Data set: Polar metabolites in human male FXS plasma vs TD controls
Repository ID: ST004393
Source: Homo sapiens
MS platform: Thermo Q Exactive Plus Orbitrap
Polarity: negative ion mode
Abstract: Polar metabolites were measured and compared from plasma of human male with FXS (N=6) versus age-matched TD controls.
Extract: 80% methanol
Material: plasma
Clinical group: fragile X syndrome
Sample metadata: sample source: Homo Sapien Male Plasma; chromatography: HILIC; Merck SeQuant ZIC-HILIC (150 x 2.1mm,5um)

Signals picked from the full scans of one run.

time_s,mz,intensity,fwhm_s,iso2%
812,136.051,8.2e5,16,-
815,154.946,3.7e6,9,-
818,76.969,5.9e6,12,-
820,154.946,4.3e6,4,-
825,94.979,2.5e7,12,-
825,134.046,6.3e6,20,-
825,161.045,3.2e6,51,-
830,76.969,5.9e6,7,-
831,154.946,4.9e6,16,-
833,94.979,2.4e7,14,-
836,254.982,1.2e6,13,2
837,76.969,5.8e6,7,-
844,76.969,5.7e6,10,-
850,134.046,6.2e6,13,-
850,76.969,5.8e6,9,-
857,94.979,2.3e7,19,-
859,154.946,5.3e6,17,-
875,94.979,2.3e7,10,-
878,107.035,2.5e6,26,-
891,94.979,2.3e7,9,-
891,173.957,1.4e6,6,-
894,76.969,5.5e6,16,-
904,94.979,2.1e7,6,-
907,134.046,6.4e6,17,-
907,76.969,5.3e6,12,-
907,154.946,5.1e6,10,-
911,94.992,8.2e5,10,-
914,94.979,2.2e7,12,-
918,76.969,5.4e6,9,-
918,107.035,3.3e6,32,-
927,76.969,5.0e6,9,-
927,154.946,4.6e6,10,-
930,94.979,2.1e7,14,-
933,134.046,6.8e6,22,-
940,154.946,4.7e6,9,-
943,94.979,2.0e7,10,-
947,94.979,2.1e7,9,-
949,154.946,4.7e6,6,-
950,76.969,5.0e6,7,-
951,134.046,6.8e6,20,-
959,94.979,2.1e7,10,-
963,76.969,5.0e6,12,-
964,154.946,4.6e6,9,-
964,484.881,9.0e5,119,-
966,94.979,2.1e7,12,-
969,76.969,4.9e6,10,-
969,94.992,1.1e6,33,-
979,76.969,4.6e6,6,-
983,94.992,1.2e6,14,-
985,76.969,4.7e6,6,-
986,134.046,7.3e6,16,-
